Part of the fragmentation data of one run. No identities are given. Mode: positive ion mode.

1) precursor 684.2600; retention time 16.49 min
223.037 0.03
355.067 0.35
371.092 0.15
445.092 0.08
577.051 0.06
593.077 1.00

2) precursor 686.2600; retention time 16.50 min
149.030 0.06
223.065 0.11
230.251 0.06
267.745 0.06
270.159 0.06
281.051 0.14
282.051 0.10
283.049 0.13
285.011 0.12
299.063 0.10
355.070 0.72
356.071 0.44
357.068 1.00
361.027 0.08
372.411 0.06
431.085 0.08
476.693 0.06
585.607 0.06

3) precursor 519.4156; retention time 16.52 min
335.197 0.16
385.168 0.17
392.932 0.15
416.857 0.25
431.284 0.19
434.086 0.19
435.232 0.21
443.364 0.19
445.236 0.18
457.096 0.27
459.174 0.91
460.266 0.16
461.167 0.99
475.148 0.23
483.206 0.37
487.261 0.17
501.255 1.00
502.293 0.51

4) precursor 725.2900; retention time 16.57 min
423.302 0.11
469.342 0.12
525.449 0.14
537.188 0.11
555.281 0.10
593.131 0.17
640.197 0.30
641.017 0.23
663.510 0.11
665.217 0.58
666.328 0.22
667.329 0.44
673.167 0.11
689.112 0.13
695.843 0.15
707.528 1.00
708.518 0.44
717.149 0.34

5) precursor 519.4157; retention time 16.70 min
361.229 0.14
387.167 0.21
399.308 0.15
403.168 0.12
429.225 0.12
431.358 0.19
434.144 0.21
435.104 0.29
445.230 0.18
459.196 0.40
460.068 0.18
461.168 0.63
461.995 0.13
475.155 0.22
477.377 0.13
483.437 0.20
501.328 1.00
502.431 0.32

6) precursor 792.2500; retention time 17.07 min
281.084 0.08
355.139 0.07
357.129 0.09
372.211 0.06
373.089 0.10
429.117 0.11
431.183 0.17
445.084 0.06
447.116 0.09
503.076 0.13
504.113 0.15
505.088 0.41
520.138 0.06
521.124 0.10
741.654 0.12
742.508 0.23
743.178 1.00
757.174 0.32

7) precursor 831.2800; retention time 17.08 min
333.149 0.38
369.404 0.32
570.255 0.29
603.691 0.32
661.898 0.47
699.573 0.33
715.460 0.79
724.944 0.39
734.646 0.34
743.901 0.43
769.005 0.30
771.467 1.00
787.130 0.87
795.295 0.82
799.259 0.35
803.405 0.42
813.037 0.96
813.746 0.41

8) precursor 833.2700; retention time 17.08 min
213.108 0.38
287.338 0.23
356.372 0.77
385.066 0.27
445.252 0.36
474.857 0.38
505.257 0.29
645.204 0.33
673.264 0.24
696.999 0.26
703.513 0.41
713.356 0.33
751.115 0.22
775.277 0.42
789.390 1.00
797.018 0.21
815.811 0.35
816.676 0.55

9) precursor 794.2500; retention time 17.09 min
281.049 0.05
283.004 0.07
357.115 0.07
373.053 0.11
374.188 0.05
431.157 0.10
432.171 0.06
433.047 0.05
447.069 0.07
504.068 0.05
505.144 0.24
506.140 0.17
507.093 0.25
520.960 0.08
522.243 0.06
744.422 0.28
745.214 1.00
759.208 0.30

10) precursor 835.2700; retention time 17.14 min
356.007 0.30
433.272 0.28
483.314 0.36
496.318 0.35
521.275 0.30
611.438 0.27
636.359 0.31
677.352 0.31
686.016 0.50
689.636 0.32
705.264 0.50
745.276 0.65
750.219 0.59
774.929 0.91
798.742 0.32
817.178 0.53
817.809 1.00
826.856 0.50

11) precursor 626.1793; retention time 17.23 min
147.066 0.08
149.045 0.21
163.061 0.16
221.084 0.10
237.080 0.12
281.052 0.06
283.263 0.05
297.046 0.05
299.063 0.03
344.978 0.04
371.067 0.06
400.985 1.00
416.982 0.09
418.996 0.22
431.032 0.04
489.057 0.07
505.047 0.04
593.124 0.03

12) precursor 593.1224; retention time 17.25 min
147.066 0.08
149.045 0.26
163.061 0.20
221.085 0.12
237.080 0.12
281.052 0.07
285.010 0.04
297.047 0.05
299.062 0.04
326.966 0.04
344.977 0.05
371.066 0.07
400.985 1.00
416.980 0.11
418.996 0.27
431.033 0.04
489.055 0.05
505.051 0.04

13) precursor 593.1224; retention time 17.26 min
400.934 0.36
414.952 0.03
488.998 1.00
489.997 0.07
504.994 0.10
575.330 0.03
584.851 0.04

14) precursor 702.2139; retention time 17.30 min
352.185 0.06
499.974 0.06
503.337 0.23
563.155 0.08
569.300 0.08
570.506 0.06
579.068 0.11
595.100 1.00
597.030 0.09
617.100 0.07
618.207 0.18
641.724 0.15
644.399 0.16
651.309 0.08
656.254 0.09
667.113 0.20
684.186 0.42
685.511 0.56

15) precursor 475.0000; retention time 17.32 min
85.072 0.33
99.108 0.55
113.097 0.25
141.033 0.74
149.003 0.15
155.161 0.60
289.102 1.00
303.239 0.69
307.148 0.66
317.021 0.93
321.213 0.30
335.252 0.23
415.111 0.18
417.047 0.17
456.326 0.14
457.149 0.31
458.865 0.46
460.003 0.22

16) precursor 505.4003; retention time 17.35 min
193.162 0.11
283.175 0.11
285.041 0.12
291.156 0.10
355.921 0.17
375.217 0.18
377.144 0.12
393.024 0.11
420.165 0.31
421.083 0.16
445.211 0.31
446.121 0.11
447.153 0.43
461.006 0.15
487.297 0.55
488.271 0.41
496.948 0.78
505.407 1.00

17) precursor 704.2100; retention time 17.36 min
503.219 0.34
596.247 0.41
597.067 0.62
614.256 0.25
619.119 0.27
620.025 0.30
629.319 0.43
643.197 0.55
644.277 0.59
645.235 0.49
646.259 0.37
647.488 0.34
668.965 0.86
673.520 0.28
685.514 0.28
686.488 1.00
687.384 0.65
696.124 0.27

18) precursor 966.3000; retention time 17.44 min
486.271 0.21
559.621 0.22
618.069 0.22
619.798 0.22
744.156 0.27
862.215 0.26
881.256 0.96
882.986 0.26
903.090 0.24
904.274 0.36
906.236 1.00
908.312 0.51
929.068 0.33
947.078 0.28
947.799 0.34
948.701 0.82
949.671 0.34
957.976 0.38

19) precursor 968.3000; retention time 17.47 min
529.185 0.88
562.509 0.92
575.307 0.31
593.370 0.65
609.951 1.00
738.372 0.42
825.438 0.48
837.269 0.45
847.140 0.35
863.766 0.85
870.535 0.71
882.403 0.92
883.197 0.98
890.001 0.78
909.550 0.37
925.913 0.33
932.550 0.38
935.384 0.60

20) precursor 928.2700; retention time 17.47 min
343.117 0.05
355.071 0.10
356.070 0.10
357.047 0.16
359.143 0.05
371.102 0.05
372.079 0.05
373.106 0.08
429.083 0.07
430.113 0.10
431.062 0.22
432.055 0.11
433.051 0.08
446.174 0.04
447.125 0.06
890.892 0.05
891.735 0.06
893.150 1.00

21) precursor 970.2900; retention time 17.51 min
307.241 0.23
319.181 0.31
446.051 0.33
449.481 0.58
520.673 0.36
563.091 0.22
577.509 0.32
780.515 0.22
832.418 0.75
885.406 1.00
890.901 0.21
893.399 0.21
895.995 0.17
902.445 0.58
908.678 0.22
910.979 0.36
955.366 0.20
961.783 0.52

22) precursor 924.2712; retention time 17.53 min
147.066 0.04
149.045 0.14
207.032 0.04
221.085 0.07
223.065 0.12
225.044 0.08
266.999 0.15
281.051 0.31
285.010 0.32
299.062 0.17
341.018 0.45
355.070 1.00
359.029 0.32
371.098 0.03
415.035 0.06
429.089 0.14
472.211 0.03
744.508 0.03

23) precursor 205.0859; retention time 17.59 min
163.112 0.20
205.086 1.00

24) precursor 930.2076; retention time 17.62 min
896.261 1.00

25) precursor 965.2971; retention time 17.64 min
221.066 0.45
367.269 0.51
669.197 0.38
685.265 0.36
735.667 0.57
745.372 0.70
750.174 0.54
817.129 0.41
853.813 0.60
875.429 0.36
902.381 1.00
905.259 0.37
906.794 0.54
919.639 0.77
930.779 0.36
946.703 0.55
947.671 0.63
948.834 0.55

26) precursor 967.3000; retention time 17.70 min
419.403 0.44
578.845 0.65
811.742 0.68
817.582 0.52
851.072 0.60
855.584 0.36
878.953 0.75
881.839 0.68
882.966 0.56
895.802 0.59
904.860 0.70
906.911 0.83
908.873 0.32
923.172 0.87
935.902 0.55
945.144 1.00
948.822 0.34
949.892 0.69

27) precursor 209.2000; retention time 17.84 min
121.113 0.02
139.092 0.27
149.030 0.82
151.046 0.05
152.129 0.04
153.155 0.11
163.155 0.04
166.976 0.60
181.131 0.05
182.168 0.33
191.009 1.00

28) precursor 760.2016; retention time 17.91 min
149.045 0.04
207.032 0.06
223.064 0.44
225.043 0.14
266.999 0.13
281.052 0.49
285.010 0.23
297.083 0.05
299.062 0.28
341.018 0.16
355.070 1.00
359.029 0.10
371.102 0.06
429.089 0.12

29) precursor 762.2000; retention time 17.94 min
223.064 0.71
224.064 0.16
225.047 0.24
266.999 0.21
281.052 0.60
282.052 0.23
283.049 0.32
285.010 0.31
286.010 0.11
287.007 0.14
299.062 0.37
300.063 0.11
301.059 0.20
341.018 0.17
343.017 0.13
355.070 1.00
356.071 0.49
357.068 0.89

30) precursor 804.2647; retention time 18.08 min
281.059 0.10
298.981 0.03
341.072 0.02
355.066 0.12
371.057 0.13
429.056 0.32
445.091 0.12
503.069 0.61
519.074 0.09
719.257 0.02
725.279 0.04
739.463 0.04
741.107 1.00
769.276 0.02

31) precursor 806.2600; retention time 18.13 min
281.019 0.06
283.007 0.04
355.007 0.05
356.140 0.05
356.933 0.07
373.075 0.04
429.051 0.07
430.172 0.09
431.147 0.09
447.225 0.05
503.029 0.16
504.054 0.16
505.116 0.37
521.151 0.07
727.152 0.08
742.087 0.18
743.104 1.00
771.158 0.06

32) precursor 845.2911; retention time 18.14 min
411.191 0.31
659.357 0.25
682.949 0.49
696.781 0.26
715.452 0.25
727.260 0.25
757.175 0.88
759.510 0.27
760.239 0.77
763.437 0.35
771.281 0.32
785.110 1.00
785.911 0.34
787.169 0.42
799.624 0.25
801.099 0.28
826.705 0.73
827.612 0.95

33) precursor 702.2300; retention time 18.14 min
223.064 0.29
225.045 0.13
266.999 0.18
281.052 0.39
282.053 0.17
283.048 0.26
285.010 0.33
287.008 0.18
299.062 0.29
301.059 0.16
341.018 0.23
342.019 0.14
343.016 0.31
355.070 0.83
356.071 0.53
357.068 1.00
359.030 0.17
361.027 0.20

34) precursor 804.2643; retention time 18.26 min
281.231 0.12
357.179 0.10
429.182 0.50
445.213 0.18
503.114 0.85
519.285 0.27
591.524 0.12
703.534 0.11
716.640 0.14
719.131 0.49
741.170 1.00
744.335 0.26
746.655 0.10
760.489 0.12
768.625 0.14
785.665 0.40
787.003 0.44
787.723 0.34

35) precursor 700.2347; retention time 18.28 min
103.873 0.02
149.044 0.05
223.064 0.20
225.042 0.06
237.080 0.15
248.130 0.02
266.999 0.16
281.051 0.34
285.010 0.20
297.082 0.03
299.062 0.14
341.018 0.28
355.070 1.00
359.030 0.15
371.103 0.06
421.007 0.02
429.089 0.07
498.829 0.03

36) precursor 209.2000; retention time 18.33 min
69.081 0.03
100.132 0.10
135.120 0.03
139.143 0.25
149.000 0.82
151.055 0.05
153.184 0.08
163.194 0.03
166.134 0.03
167.037 0.48
181.229 0.03
182.198 0.44
191.082 1.00

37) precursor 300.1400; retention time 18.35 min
182.945 0.06
187.009 0.03
188.009 0.03
212.238 0.14
215.094 0.07
223.170 0.04
240.193 0.13
241.090 0.08
242.105 0.06
242.863 0.04
254.122 0.04
255.167 0.06
256.122 0.06
258.161 0.05
263.975 0.10
265.169 0.12
282.216 0.48
283.122 1.00

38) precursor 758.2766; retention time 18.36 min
147.066 0.05
149.045 0.14
207.033 0.04
221.085 0.10
223.064 0.16
225.043 0.12
239.095 0.02
267.000 0.15
281.052 0.26
285.010 0.25
299.062 0.14
341.018 0.64
355.070 1.00
359.029 0.37
371.102 0.05
400.984 0.03
415.037 0.03
429.089 0.21

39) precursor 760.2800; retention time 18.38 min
149.045 0.27
223.065 0.24
266.999 0.23
281.052 0.36
283.048 0.22
285.011 0.27
287.007 0.18
299.061 0.22
341.018 0.55
342.019 0.35
343.016 0.58
355.071 0.98
356.071 0.57
357.068 1.00
359.029 0.44
360.029 0.25
361.026 0.36
431.087 0.27

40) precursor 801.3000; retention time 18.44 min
351.306 0.24
423.234 0.37
427.176 0.20
453.103 0.22
467.262 0.27
550.106 0.16
569.423 0.18
624.693 0.34
627.315 0.22
681.483 0.26
683.157 0.35
717.003 0.31
738.183 0.16
741.401 1.00
743.043 0.39
757.080 0.40
783.302 0.30
784.511 0.43

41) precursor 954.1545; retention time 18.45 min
147.066 0.25
149.045 0.69
221.085 0.30
225.043 0.09
281.051 0.20
299.061 0.11
326.967 0.13
341.019 0.12
344.976 0.15
400.985 0.33
460.952 0.38
534.970 0.36
594.938 0.61
608.989 0.12
654.904 0.48
668.957 0.26
728.923 1.00
742.976 0.32

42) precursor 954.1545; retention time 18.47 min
817.051 0.10
831.014 0.14
846.989 0.05
905.027 1.00
919.084 0.23
920.993 0.25
936.938 0.15

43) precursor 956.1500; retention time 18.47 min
147.066 0.25
149.045 0.75
221.085 0.26
281.052 0.20
400.984 0.20
460.953 0.20
462.951 0.17
534.969 0.14
536.968 0.21
594.938 0.18
595.939 0.16
596.936 0.33
656.902 0.37
670.951 0.13
728.926 0.13
729.924 0.15
730.921 1.00
744.974 0.30

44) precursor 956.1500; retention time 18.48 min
819.074 0.10
832.197 0.02
833.131 0.18
849.131 0.07
907.073 1.00
921.126 0.31
922.504 0.04
923.174 0.23
938.414 0.05
939.176 0.13

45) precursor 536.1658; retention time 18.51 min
147.066 0.15
149.045 0.43
167.056 0.04
221.085 0.14
223.064 0.10
225.043 0.03
239.095 0.03
281.052 1.00
299.062 0.58
326.966 0.13
341.018 0.16
344.977 0.14
355.070 0.02
359.029 0.09
415.037 0.47
503.108 0.03

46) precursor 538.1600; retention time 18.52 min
147.066 0.24
149.045 0.66
151.042 0.19
221.085 0.16
223.066 0.12
281.052 0.87
282.052 0.44
283.049 1.00
299.062 0.50
300.063 0.25
301.060 0.57
328.964 0.18
343.016 0.21
346.975 0.19
361.027 0.12
415.037 0.12
416.038 0.15
417.035 0.85

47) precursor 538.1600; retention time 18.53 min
281.036 0.08
282.060 0.04
283.011 0.10
504.100 0.02
505.059 0.35
521.019 1.00
521.708 0.03

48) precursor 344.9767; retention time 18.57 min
159.184 0.19
181.104 0.21
203.187 0.26
209.066 0.17
225.244 0.24
247.231 0.12
255.229 0.16
263.138 0.57
263.944 0.22
271.219 0.40
285.272 0.86
286.973 0.72
300.829 0.22
303.216 0.27
304.081 0.50
319.048 0.13
326.078 0.53
328.300 1.00

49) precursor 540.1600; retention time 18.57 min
147.066 0.18
149.045 0.52
151.042 0.32
281.052 0.28
282.052 0.29
283.049 1.00
284.049 0.34
285.046 0.40
299.061 0.14
300.063 0.15
301.060 0.57
302.060 0.22
303.057 0.22
345.013 0.13
346.975 0.14
417.035 0.20
418.036 0.20
419.033 0.70

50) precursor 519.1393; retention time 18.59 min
147.066 0.22
149.045 0.54
167.056 0.06
175.228 0.02
221.085 0.13
223.064 0.08
225.043 0.04
239.095 0.03
281.052 1.00
299.062 0.59
326.966 0.22
341.018 0.16
343.101 0.02
344.977 0.20
359.030 0.08
415.038 0.20
487.045 0.02

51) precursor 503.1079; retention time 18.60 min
147.066 0.36
149.045 0.98
167.056 0.10
221.085 0.28
225.043 0.02
239.096 0.07
281.052 1.00
299.062 0.58
324.987 0.02
326.966 0.35
341.018 0.25
344.977 0.37
359.029 0.14
399.006 0.02
415.038 0.52

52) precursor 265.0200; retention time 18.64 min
119.078 0.08
135.108 0.09
149.097 0.16
151.104 0.10
153.062 0.06
167.217 0.08
191.136 0.15
203.247 0.16
205.153 0.46
206.234 0.34
209.266 0.11
219.176 0.55
223.172 0.21
229.236 0.07
237.239 0.20
246.276 0.06
247.164 1.00
254.951 0.34

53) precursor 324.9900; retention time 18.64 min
309.964 0.01
324.987 1.00

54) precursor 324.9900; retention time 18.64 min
123.032 0.11
137.096 0.04
163.185 0.05
168.995 0.05
181.133 0.07
227.158 0.04
237.160 0.09
251.223 0.13
264.999 0.31
267.016 0.24
269.231 0.07
275.312 0.08
279.196 0.25
289.182 0.14
292.172 0.07
293.271 0.05
306.161 0.08
307.297 1.00

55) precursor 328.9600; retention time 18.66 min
91.974 0.01
246.805 0.01
303.152 0.01
312.942 0.01
313.944 0.01
326.951 0.01
328.964 1.00

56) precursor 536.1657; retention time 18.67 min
147.066 0.16
149.045 0.44
167.056 0.05
221.085 0.14
223.064 0.11
225.043 0.03
239.095 0.04
281.052 1.00
299.062 0.58
326.966 0.12
341.018 0.15
344.977 0.15
355.070 0.02
359.029 0.09
415.037 0.48
503.107 0.03

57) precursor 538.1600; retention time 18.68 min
147.066 0.28
149.045 0.66
151.042 0.20
221.084 0.15
223.067 0.12
281.052 0.82
282.052 0.41
283.049 1.00
299.062 0.48
300.062 0.23
301.060 0.62
328.964 0.18
343.017 0.18
346.975 0.17
361.026 0.11
415.036 0.11
416.038 0.13
417.035 0.87

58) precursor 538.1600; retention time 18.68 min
281.087 0.07
282.074 0.04
283.047 0.10
505.086 0.38
521.117 1.00
521.793 0.03

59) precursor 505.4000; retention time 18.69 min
147.066 0.37
149.045 0.97
150.044 0.13
151.042 0.23
221.084 0.19
223.081 0.12
281.051 0.52
282.052 0.23
283.049 0.70
299.062 0.29
300.061 0.15
301.060 0.41
328.963 0.28
343.016 0.25
346.975 0.26
361.025 0.16
415.037 0.13
417.035 1.00

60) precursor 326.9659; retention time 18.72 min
123.136 0.21
133.165 0.35
137.119 0.14
187.140 0.15
197.197 0.27
199.046 0.11
209.177 0.14
215.184 0.12
225.258 0.13
239.194 0.20
251.100 0.39
253.209 0.30
265.152 0.15
267.144 0.32
269.144 0.17
281.244 0.44
283.028 0.12
309.255 1.00

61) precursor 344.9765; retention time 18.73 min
99.105 0.10
173.184 0.11
201.106 0.13
213.124 0.41
231.203 0.11
233.101 0.19
235.230 0.12
259.057 0.13
263.088 0.35
271.218 0.31
284.959 0.43
297.128 0.13
301.198 0.24
303.146 0.19
304.019 0.13
317.187 0.11
327.289 1.00
328.200 0.20

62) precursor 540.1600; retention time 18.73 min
147.066 0.21
149.045 0.56
151.042 0.32
281.051 0.30
282.052 0.34
283.049 1.00
284.049 0.33
285.047 0.41
299.061 0.16
300.062 0.15
301.059 0.60
302.059 0.19
303.057 0.26
345.012 0.13
346.974 0.13
417.036 0.22
418.036 0.21
419.033 0.75

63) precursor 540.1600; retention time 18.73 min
282.067 0.02
283.053 0.11
284.049 0.04
285.127 0.05
301.042 0.02
506.477 0.04
507.148 0.39
522.540 0.10
523.173 1.00

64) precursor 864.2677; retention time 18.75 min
149.045 0.11
200.254 0.04
221.085 0.07
223.064 0.11
225.044 0.09
237.080 0.59
267.000 0.17
281.052 0.31
285.009 0.24
299.063 0.20
341.018 0.35
355.070 1.00
359.028 0.27
411.954 0.04
415.030 0.06
429.088 0.10
535.936 0.04
544.427 0.04

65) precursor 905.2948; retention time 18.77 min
683.054 0.52
743.112 0.28
776.280 0.11
817.100 0.75
820.274 0.11
820.940 0.17
829.784 0.19
842.398 0.19
843.458 0.11
845.135 0.19
847.007 0.24
847.660 0.11
861.067 0.10
868.638 0.12
886.625 0.19
887.661 1.00
888.833 0.48
892.681 0.16

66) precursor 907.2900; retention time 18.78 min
429.961 0.14
532.775 0.15
537.176 0.13
684.162 0.18
685.035 0.40
745.106 0.21
754.197 0.19
761.759 0.26
807.090 0.15
818.881 1.00
820.012 0.27
822.063 0.34
831.357 0.18
844.347 0.23
847.420 0.13
862.538 0.13
865.779 0.36
889.598 0.49

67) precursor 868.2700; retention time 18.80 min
355.108 0.12
356.051 0.14
357.059 0.30
358.109 0.09
359.098 0.10
373.177 0.09
431.075 0.09
432.183 0.06
447.194 0.08
448.209 0.04
505.109 0.11
506.170 0.06
507.180 0.05
579.307 0.06
581.123 0.05
817.848 0.05
819.125 1.00
833.345 0.16

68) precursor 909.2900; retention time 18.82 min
337.235 0.49
534.610 0.76
581.343 0.79
595.315 0.58
677.511 0.68
697.401 1.00
719.687 0.52
755.611 0.47
821.228 0.86
823.561 0.51
824.547 0.64
849.533 0.59
851.912 0.66
873.059 0.58
880.117 0.61
880.860 0.72
890.687 0.77
891.735 0.88

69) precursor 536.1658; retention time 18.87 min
147.066 0.17
149.045 0.45
167.056 0.05
221.085 0.14
223.064 0.10
225.043 0.02
239.096 0.03
281.052 1.00
299.062 0.62
326.966 0.13
341.018 0.16
344.977 0.14
355.071 0.03
359.029 0.09
415.037 0.49
503.108 0.03

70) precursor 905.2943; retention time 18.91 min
292.012 0.17
383.355 0.14
557.171 0.24
563.238 0.21
661.151 0.17
680.378 0.47
681.504 0.15
683.126 0.33
699.410 0.26
717.625 0.23
742.871 0.17
789.853 0.20
803.743 0.20
816.962 0.85
847.221 0.49
868.441 0.15
887.465 1.00
888.348 0.53

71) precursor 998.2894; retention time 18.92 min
147.066 0.06
149.045 0.16
207.032 0.04
221.085 0.07
223.064 0.10
225.043 0.11
266.999 0.23
281.052 0.41
285.010 0.34
299.062 0.22
324.987 0.03
326.966 0.03
341.018 0.56
355.070 1.00
359.029 0.34
371.101 0.03
415.037 0.04
429.089 0.11

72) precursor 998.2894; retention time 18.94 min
266.986 0.07
281.050 0.20
299.107 0.05
341.056 0.15
355.072 0.42
359.092 0.03
371.095 0.26
429.085 0.69
445.081 0.22
503.099 0.66
519.106 0.08
593.152 0.03
651.113 0.03
725.175 0.05
741.204 0.05
947.077 0.04
962.292 0.28
963.292 1.00

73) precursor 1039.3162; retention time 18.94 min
593.324 0.40
623.237 0.29
649.868 0.29
756.205 0.45
761.366 0.49
910.714 0.39
919.994 0.53
921.715 0.41
951.996 0.46
955.075 0.52
980.667 0.47
994.448 0.28
998.634 0.46
1000.594 0.48
1002.880 0.27
1003.842 0.46
1011.605 0.54
1021.730 1.00

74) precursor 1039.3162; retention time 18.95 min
595.153 0.22
716.443 0.23
909.204 0.29
953.499 0.36
954.304 0.39
980.021 1.00
981.227 0.41
982.223 0.33
1000.625 0.21
1001.642 0.30
1003.499 0.58
1004.951 0.22
1009.108 0.27
1010.120 0.31
1010.768 0.31
1021.229 0.93
1023.008 0.40
1027.467 0.27

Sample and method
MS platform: LTQ Velos ETD
Sample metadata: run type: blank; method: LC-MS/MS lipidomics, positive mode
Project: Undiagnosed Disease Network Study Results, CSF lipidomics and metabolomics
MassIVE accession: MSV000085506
